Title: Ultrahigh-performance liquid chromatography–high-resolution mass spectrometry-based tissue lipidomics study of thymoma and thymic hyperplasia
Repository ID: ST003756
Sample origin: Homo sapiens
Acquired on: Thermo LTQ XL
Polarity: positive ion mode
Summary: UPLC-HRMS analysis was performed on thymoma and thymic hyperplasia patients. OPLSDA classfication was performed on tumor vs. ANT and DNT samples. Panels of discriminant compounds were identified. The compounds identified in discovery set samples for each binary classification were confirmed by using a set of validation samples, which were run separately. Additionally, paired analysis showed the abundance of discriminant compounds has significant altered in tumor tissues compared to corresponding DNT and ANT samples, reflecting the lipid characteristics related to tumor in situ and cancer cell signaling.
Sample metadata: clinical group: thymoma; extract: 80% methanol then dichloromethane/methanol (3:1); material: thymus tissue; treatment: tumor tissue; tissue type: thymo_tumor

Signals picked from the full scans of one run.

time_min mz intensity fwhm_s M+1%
7.82 792.608 1.4e4 5 -
7.82 758.548 1.3e4 9 -
7.82 104.070 1.2e4 19 -
7.84 692.557 6.8e4 12 33
7.84 810.659 1.6e4 15 57
7.84 784.707 1.3e4 7 -
7.84 813.567 1.3e4 7 -
7.86 810.572 5.4e4 12 58
7.86 810.636 5.0e4 9 55
7.86 810.629 4.0e4 16 69
7.86 198.745 1.1e4 12 -
7.87 743.603 1.8e4 13 42
7.87 810.539 1.4e4 10 42
7.87 682.538 1.3e4 11 -
7.89 716.556 3.3e4 15 37
7.89 563.532 2.5e4 30 25
7.89 857.597 1.5e4 17 56
7.90 774.601 6.0e4 11 45
7.90 391.283 4.4e4 87 20
7.90 588.544 3.9e4 35 41
7.90 614.175 2.1e4 12 26
7.90 742.582 1.1e4 11 -
7.90 794.964 1.0e4 22 -
7.92 784.529 1.0e4 7 -
7.93 607.587 5.4e4 25 39
7.93 638.213 2.5e4 9 40
7.93 198.747 1.4e4 8 -
7.95 562.529 8.3e4 29 -
7.95 633.602 3.0e4 29 44
7.96 796.625 2.2e4 8 -
7.99 827.659 2.3e4 13 55
8.01 768.629 4.1e4 11 48
8.01 807.633 2.6e4 14 51
8.03 794.528 1.3e4 7 -
8.04 794.714 1.2e4 8 50
8.04 794.500 1.2e4 13 -
8.04 795.559 1.1e4 18 -
8.06 816.583 1.4e4 10 -
8.06 192.150 1.2e4 15 -
8.07 768.567 6.7e4 14 48
8.07 768.637 2.0e4 21 43
8.07 768.507 1.5e4 12 49
8.07 198.654 1.4e4 14 -
8.09 795.649 2.1e4 9 -
8.09 815.561 1.6e4 14 -
8.09 768.669 1.1e4 12 -
8.10 196.860 2.0e4 4 -
8.10 792.567 1.3e4 7 51
8.12 794.537 2.2e4 14 46
8.12 768.525 1.6e4 17 -
8.12 720.579 1.2e4 28 -
8.12 839.621 1.2e4 14 -
8.12 528.307 1.1e4 11 -
8.12 794.952 1.0e4 18 -
8.13 502.291 1.0e5 13 18
8.13 794.644 6.1e4 13 -
8.13 794.668 2.3e4 13 51
8.16 826.555 1.4e4 20 -
8.16 794.521 1.2e4 6 -
8.18 833.597 1.2e4 12 -
8.20 794.647 2.3e4 5 51
8.20 836.592 1.6e4 6 -
8.21 772.609 1.6e4 4 36
8.21 724.500 1.5e4 4 -
8.23 834.628 1.4e4 7 -
8.24 522.523 1.3e4 11 -
8.24 660.638 1.1e4 26 51
8.24 706.514 1.0e4 9 -
8.26 198.737 1.3e4 18 -
8.27 834.643 1.6e4 5 71
8.27 811.555 1.6e4 14 -
8.27 811.675 1.2e4 6 -
8.27 834.549 1.0e4 9 -
8.27 724.586 9.8e3 9 -
8.29 860.612 2.8e4 9 -
8.29 810.527 2.5e4 13 53
8.29 811.692 1.3e4 6 -
8.29 835.575 1.2e4 10 -
8.30 811.576 3.1e4 11 -
8.30 832.579 1.6e4 11 -
8.30 812.631 1.2e4 8 -
8.30 772.553 1.1e4 18 43
8.30 725.505 1.1e4 8 -
8.32 202.652 1.7e4 16 -
8.32 811.655 1.6e4 13 -
8.32 762.599 1.3e4 14 -
8.33 834.540 1.1e4 11 -
8.33 834.681 1.1e4 13 -
8.35 196.857 2.3e4 6 -
8.35 810.661 1.8e4 19 64
8.35 811.535 1.3e4 6 -
8.35 724.466 1.0e4 12 -
8.37 268.300 7.9e4 12 12
8.37 810.568 6.8e4 12 50
8.37 810.641 5.2e4 14 56
8.37 811.634 3.4e4 11 18
8.37 724.499 2.6e4 12 -
8.37 834.630 2.4e4 9 -
8.37 311.330 2.3e4 14 -
8.37 834.565 2.1e4 15 -
8.37 724.562 2.0e4 14 45
8.37 680.451 1.7e4 14 -
8.37 750.568 1.4e4 9 -
8.37 810.458 1.2e4 14 -
8.37 269.284 1.1e4 12 -
8.37 772.622 1.0e4 6 -
8.38 810.552 3.6e4 15 -
8.38 594.580 3.3e4 12 41
8.38 607.381 1.7e4 5 46
8.38 681.502 1.4e4 5 -
8.38 746.508 1.2e4 16 41
8.40 196.860 2.4e4 17 -
8.40 814.610 2.1e4 15 -
8.40 198.742 1.6e4 11 -
8.40 836.642 1.5e4 8 -
8.40 810.738 1.1e4 12 -
8.40 603.499 9.8e3 6 -
8.41 780.588 2.9e4 17 53
8.41 810.703 9.9e3 11 -
8.43 810.675 2.1e4 5 -
8.43 836.575 1.4e4 17 -
8.44 770.559 3.2e4 15 24
8.44 764.571 2.1e4 14 -
8.44 614.549 2.1e4 10 34
8.44 607.369 1.7e4 12 -
8.44 773.537 1.1e4 17 71
8.46 753.550 2.0e4 16 -
8.46 780.551 1.5e4 15 -
8.46 551.299 1.2e4 19 -
8.47 810.651 1.5e4 6 -
8.47 800.617 1.4e4 16 31
8.47 608.373 1.1e4 13 -
8.47 810.676 1.1e4 7 -
8.49 116.106 1.2e4 24 -
8.50 839.622 3.1e4 16 -
8.52 686.570 8.5e4 9 37
8.52 792.587 3.5e4 12 46
8.52 582.507 2.6e4 13 31
8.52 708.490 2.4e4 16 41
8.52 836.652 1.8e4 15 43
8.52 773.609 1.7e4 13 20
8.52 744.618 1.4e4 15 -
8.52 709.543 1.0e4 15 -
8.53 113.107 9.5e4 71 -
8.53 744.566 1.4e4 15 -
8.53 744.555 1.0e4 18 44
8.55 123.055 2.7e4 84 -
8.55 100.735 1.9e4 9 -
8.55 934.634 1.1e4 13 52
8.56 145.169 2.2e4 9 -
8.56 732.552 1.9e4 13 46
8.56 116.143 1.7e4 15 -
8.56 836.587 1.5e4 7 -
8.56 610.538 1.5e4 10 -
8.58 719.605 4.5e4 10 32
8.58 311.013 4.1e4 21 -
8.58 636.576 2.5e4 9 34
8.58 171.149 2.3e4 22 -
8.58 712.585 1.7e4 9 32
8.58 684.554 1.5e4 10 45
8.60 113.107 1.0e5 9 -
8.60 118.086 6.4e4 84 -
8.60 636.555 4.0e4 6 36
8.60 103.111 2.0e4 65 -
8.60 139.122 1.5e4 13 -
8.60 794.568 1.3e4 11 -
8.60 708.482 1.3e4 6 -
8.60 770.575 1.2e4 8 40
8.61 174.160 4.1e4 19 -
8.61 111.091 3.9e4 15 -
8.61 115.122 3.8e4 18 -
8.61 429.404 2.8e4 13 24
8.61 274.274 1.7e4 26 -
8.61 250.956 1.6e4 24 -
8.61 104.070 1.2e4 30 -
8.63 776.557 1.0e5 21 41
8.63 177.033 8.0e4 56 -
8.63 608.523 6.3e4 9 36
8.63 436.341 1.3e4 14 36
8.68 520.507 6.2e4 11 41
8.68 1076.028 1.4e4 7 93
8.69 840.573 1.0e4 28 -
8.72 839.559 4.5e4 16 -
8.72 753.559 3.1e4 14 -
8.72 1136.335 1.1e4 8 -
8.72 851.538 1.1e4 10 -
8.74 735.534 9.9e4 10 -
8.74 734.757 2.5e4 10 -
8.74 782.603 1.8e4 16 66
8.74 735.138 1.4e4 7 -
8.74 538.506 1.4e4 8 -
8.74 797.621 1.3e4 10 -
8.74 538.538 1.3e4 9 -
8.74 429.198 1.0e4 7 -
8.75 756.548 4.6e4 12 44
8.75 735.423 2.0e4 12 -
8.75 734.289 1.4e4 7 145
8.75 734.296 1.4e4 17 -
8.75 738.593 1.4e4 7 -
8.75 735.241 1.1e4 6 92
